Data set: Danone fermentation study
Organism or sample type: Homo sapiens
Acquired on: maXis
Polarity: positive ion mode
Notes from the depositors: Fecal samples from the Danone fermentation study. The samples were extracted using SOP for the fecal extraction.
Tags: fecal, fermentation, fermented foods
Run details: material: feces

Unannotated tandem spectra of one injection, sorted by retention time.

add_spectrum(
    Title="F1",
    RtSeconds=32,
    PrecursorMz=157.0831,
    productMz=[157.083, 154.071, 140.055, 139.117, 139.078, 139.040, 131.971, 120.029, 116.067, 113.962, 112.074, 111.049, 110.060, 106.989, 100.075, 99.957, 99.039, 97.064, 97.027, 94.066, 84.039],
    ab=[999, 65, 60, 58, 50, 62, 60, 122, 46, 79, 58, 62, 48, 43, 103, 67, 38, 62, 46, 60, 48]
)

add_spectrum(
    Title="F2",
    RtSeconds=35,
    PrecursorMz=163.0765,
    productMz=[163.075, 158.055, 150.037, 148.058, 145.003, 135.045, 131.053, 127.052, 119.974, 105.033, 100.015, 87.906, 86.895, 80.944],
    ab=[999, 50, 38, 34, 43, 31, 28, 48, 29, 429, 43, 36, 39, 35]
)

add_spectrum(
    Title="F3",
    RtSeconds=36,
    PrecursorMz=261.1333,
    productMz=[245.089, 245.053, 243.139, 243.083, 242.153, 242.096, 237.060, 233.079, 219.063, 218.073, 217.098, 214.166, 212.983, 209.111, 209.068, 198.011, 189.005, 188.007, 182.055, 181.134, 181.060, 181.031, 174.079, 155.002, 144.102, 132.100, 123.062, 121.064, 110.096, 105.034, 100.074],
    ab=[409, 458, 409, 475, 458, 524, 999, 409, 327, 278, 295, 311, 295, 344, 819, 409, 524, 393, 409, 295, 360, 458, 475, 458, 344, 262, 409, 262, 393, 393, 589]
)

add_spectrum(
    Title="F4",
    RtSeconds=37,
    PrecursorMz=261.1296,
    productMz=[261.127, 255.040, 248.123, 245.091, 240.095, 239.078, 237.066, 236.073, 235.114, 225.146, 220.057, 219.115, 219.059, 216.041, 203.052, 201.076, 198.131, 197.012, 195.058, 194.078, 191.108, 191.060, 184.058, 183.081, 173.010, 171.068, 165.082, 152.977, 149.103, 146.019, 141.064, 126.060, 114.041, 102.054, 99.046, 81.069],
    ab=[999, 116, 92, 113, 62, 103, 215, 62, 96, 58, 147, 72, 68, 106, 72, 58, 62, 68, 82, 68, 92, 65, 96, 79, 72, 79, 96, 72, 79, 75, 72, 86, 113, 75, 75, 89]
)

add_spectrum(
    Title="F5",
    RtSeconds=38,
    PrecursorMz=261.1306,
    productMz=[261.128, 254.152, 249.040, 243.055, 242.077, 241.081, 233.060, 230.072, 224.143, 219.004, 217.092, 217.048, 214.126, 209.122, 208.102, 204.118, 204.055, 203.054, 188.109, 186.935, 186.089, 181.139, 174.018, 167.084, 163.059, 159.097, 157.034, 151.049, 148.069, 147.100, 132.102, 132.077, 125.096, 125.023, 105.024, 86.102],
    ab=[999, 58, 48, 55, 60, 58, 80, 135, 68, 48, 83, 63, 53, 43, 60, 63, 75, 55, 60, 65, 55, 50, 73, 58, 43, 55, 83, 60, 60, 78, 98, 75, 63, 58, 45, 100]
)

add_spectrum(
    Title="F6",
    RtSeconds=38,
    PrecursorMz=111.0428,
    productMz=[111.044, 107.013, 99.942, 99.012, 97.010, 96.010, 89.003, 88.950, 87.003, 82.995, 81.071, 77.998],
    ab=[999, 50, 68, 70, 78, 73, 70, 108, 270, 48, 80, 63]
)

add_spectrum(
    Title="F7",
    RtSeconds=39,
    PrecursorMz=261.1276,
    productMz=[261.129, 245.130, 245.098, 244.083, 237.065, 233.966, 233.070, 232.135, 230.078, 228.100, 219.048, 217.094, 213.063, 209.076, 201.058, 201.000, 200.074, 199.065, 195.120, 193.001, 189.055, 187.083, 178.958, 175.083, 168.107, 163.073, 155.106, 132.992, 131.069, 115.008],
    ab=[999, 68, 76, 62, 105, 82, 65, 65, 59, 54, 62, 54, 54, 102, 62, 71, 68, 54, 82, 76, 105, 68, 79, 62, 62, 45, 62, 79, 85, 62]
)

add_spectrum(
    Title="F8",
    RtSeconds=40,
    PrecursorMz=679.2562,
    productMz=[366.141, 365.137, 338.109, 337.103],
    ab=[241, 999, 143, 540]
)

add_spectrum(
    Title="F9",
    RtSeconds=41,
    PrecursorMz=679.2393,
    productMz=[519.659, 449.060, 390.991, 367.143, 366.136, 365.135, 338.116, 337.104],
    ab=[53, 41, 54, 92, 184, 999, 47, 734]
)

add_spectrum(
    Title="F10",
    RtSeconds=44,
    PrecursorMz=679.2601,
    productMz=[366.141, 365.136, 338.111, 337.106],
    ab=[243, 999, 129, 441]
)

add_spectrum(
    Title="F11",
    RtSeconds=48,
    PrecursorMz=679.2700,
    productMz=[367.138, 366.137, 365.136, 338.108, 337.103, 113.060],
    ab=[47, 239, 999, 215, 610, 47]
)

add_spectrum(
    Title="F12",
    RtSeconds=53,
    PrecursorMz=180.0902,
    productMz=[180.093, 174.008, 171.085, 161.058, 159.034, 157.976, 156.073, 151.119, 144.072, 129.976, 127.051, 124.998, 124.050, 111.970, 105.026],
    ab=[787, 70, 999, 76, 85, 51, 97, 73, 91, 58, 109, 54, 100, 58, 67]
)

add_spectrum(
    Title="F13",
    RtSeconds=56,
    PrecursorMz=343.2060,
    productMz=[184.102, 183.099, 164.077, 163.075, 105.032],
    ab=[102, 999, 76, 402, 114]
)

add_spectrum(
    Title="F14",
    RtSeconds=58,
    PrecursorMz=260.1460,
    productMz=[243.031, 242.104, 241.085, 233.058, 231.083, 223.063, 218.066, 217.067, 214.057, 214.035, 213.086, 201.988, 199.065, 198.006, 183.095, 180.810, 180.091, 179.085, 175.971, 173.051, 173.022, 171.087, 162.059, 156.049, 153.021, 151.071, 151.054, 147.065, 144.053, 143.105, 137.063, 131.002, 126.984, 125.095, 107.088, 85.062],
    ab=[218, 78, 89, 126, 85, 92, 100, 122, 74, 78, 81, 148, 133, 81, 307, 89, 999, 81, 115, 141, 78, 466, 115, 70, 111, 85, 118, 96, 133, 710, 89, 115, 78, 115, 107, 96]
)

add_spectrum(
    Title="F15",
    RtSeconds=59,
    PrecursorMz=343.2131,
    productMz=[184.101, 183.098, 181.081, 164.077, 163.074, 105.034],
    ab=[131, 999, 40, 58, 375, 125]
)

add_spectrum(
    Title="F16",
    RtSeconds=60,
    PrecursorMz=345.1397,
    productMz=[327.120, 302.132, 257.098, 256.085, 252.284, 242.076, 240.944, 235.086, 233.075, 203.082, 184.103, 183.099, 179.001, 164.076, 163.074, 163.031, 132.046, 121.030, 105.032],
    ab=[60, 51, 57, 47, 45, 45, 45, 63, 58, 40, 193, 740, 49, 135, 999, 42, 40, 45, 370]
)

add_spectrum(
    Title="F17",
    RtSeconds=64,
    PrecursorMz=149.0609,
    productMz=[149.059, 144.947, 137.955, 135.033, 134.047, 133.032, 126.032, 121.030, 116.976, 113.968, 113.060, 106.036, 106.012, 105.033, 88.012, 86.019, 85.945],
    ab=[999, 12, 16, 15, 18, 15, 10, 8, 11, 16, 10, 11, 9, 186, 13, 8, 11]
)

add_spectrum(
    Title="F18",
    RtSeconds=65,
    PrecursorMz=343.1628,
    productMz=[209.090, 183.096, 164.079, 163.075, 123.050, 105.031],
    ab=[44, 98, 112, 999, 44, 314]
)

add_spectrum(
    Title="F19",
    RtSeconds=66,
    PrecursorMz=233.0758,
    productMz=[233.079, 229.072, 218.075, 216.032, 215.082, 215.026, 214.056, 214.012, 213.011, 209.060, 205.039, 203.074, 200.014, 199.090, 199.039, 197.011, 192.980, 181.072, 179.067, 179.001, 164.999, 149.101, 148.992, 129.012, 114.090, 105.031],
    ab=[999, 17, 27, 19, 20, 61, 60, 21, 32, 25, 21, 35, 27, 33, 28, 24, 25, 23, 21, 20, 19, 26, 27, 26, 22, 128]
)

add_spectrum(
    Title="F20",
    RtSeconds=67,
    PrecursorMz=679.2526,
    productMz=[442.032, 367.141, 366.133, 365.139, 338.107, 337.100],
    ab=[62, 49, 153, 999, 140, 469]
)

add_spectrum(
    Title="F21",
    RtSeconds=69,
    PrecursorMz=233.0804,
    productMz=[233.078, 221.240, 217.102, 214.082, 209.076, 197.015, 187.057, 178.981, 178.081, 173.081, 170.007, 164.989, 161.007, 160.974, 160.884, 157.963, 141.090, 140.041, 138.126, 122.067, 113.995, 105.033, 87.041],
    ab=[999, 26, 22, 22, 29, 62, 33, 20, 39, 24, 25, 19, 31, 19, 21, 25, 32, 22, 24, 35, 22, 137, 20]
)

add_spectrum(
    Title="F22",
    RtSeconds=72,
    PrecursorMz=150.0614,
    productMz=[150.063, 116.967, 106.035, 105.032, 105.009, 92.114, 87.042],
    ab=[801, 83, 264, 999, 95, 87, 144]
)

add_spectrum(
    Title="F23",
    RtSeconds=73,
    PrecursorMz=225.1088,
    productMz=[225.110, 220.036, 216.087, 214.096, 213.986, 212.991, 210.076, 205.081, 204.075, 203.965, 203.036, 202.976, 202.018, 199.065, 198.015, 197.017, 196.971, 193.052, 192.057, 184.963, 183.053, 183.027, 163.076, 161.099, 159.973, 158.068, 154.939, 141.931, 136.931, 121.099, 119.019, 107.946, 105.023],
    ab=[999, 70, 65, 63, 56, 42, 42, 56, 63, 72, 67, 74, 76, 65, 72, 67, 46, 83, 67, 53, 53, 39, 49, 72, 65, 42, 104, 42, 79, 70, 65, 39, 56]
)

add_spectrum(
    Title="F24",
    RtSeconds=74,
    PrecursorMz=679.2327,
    productMz=[366.139, 365.139, 338.106, 337.104, 243.099],
    ab=[247, 999, 76, 777, 48]
)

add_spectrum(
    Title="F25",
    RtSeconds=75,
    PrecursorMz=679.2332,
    productMz=[367.148, 366.136, 365.136, 365.085, 338.110, 337.106, 337.065],
    ab=[45, 257, 999, 68, 98, 604, 63]
)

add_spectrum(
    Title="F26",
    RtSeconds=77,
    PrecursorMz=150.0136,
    productMz=[150.013, 132.001, 128.021, 127.067, 106.037, 105.033, 104.007, 103.993, 99.011, 95.050, 91.053, 89.061, 82.075],
    ab=[90, 104, 53, 77, 252, 999, 41, 68, 90, 60, 77, 56, 58]
)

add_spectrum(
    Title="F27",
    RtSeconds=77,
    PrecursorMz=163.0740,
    productMz=[163.076, 145.015, 139.986, 139.051, 137.058, 117.972, 116.003, 105.030, 96.963, 77.037],
    ab=[999, 74, 120, 105, 80, 68, 71, 296, 74, 74]
)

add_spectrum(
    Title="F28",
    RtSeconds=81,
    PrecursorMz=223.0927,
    productMz=[223.093, 192.941, 190.961, 178.111, 173.035, 165.980, 163.042, 148.089, 144.139, 141.958, 140.925, 136.042, 135.092, 110.060],
    ab=[999, 85, 82, 94, 88, 103, 56, 97, 91, 56, 47, 56, 82, 47]
)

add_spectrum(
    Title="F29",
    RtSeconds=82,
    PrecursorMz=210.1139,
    productMz=[210.110, 198.023, 192.102, 191.936, 188.925, 185.044, 179.000, 176.978, 158.092, 151.077, 150.060, 149.977, 149.060, 147.038, 144.980, 134.058, 133.100, 106.040, 105.031, 96.038],
    ab=[221, 83, 61, 44, 116, 75, 44, 52, 52, 86, 44, 102, 999, 50, 55, 58, 75, 86, 472, 83]
)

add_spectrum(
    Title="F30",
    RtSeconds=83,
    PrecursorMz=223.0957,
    productMz=[223.094, 218.084, 212.943, 209.875, 207.139, 207.039, 205.085, 204.088, 199.070, 197.071, 196.092, 187.090, 184.886, 168.994, 167.115, 165.906, 165.019, 154.942, 145.029, 129.983, 125.055, 122.035, 113.964, 85.003],
    ab=[999, 67, 62, 55, 199, 60, 46, 65, 89, 46, 50, 60, 70, 70, 60, 62, 38, 60, 38, 77, 43, 60, 46, 58]
)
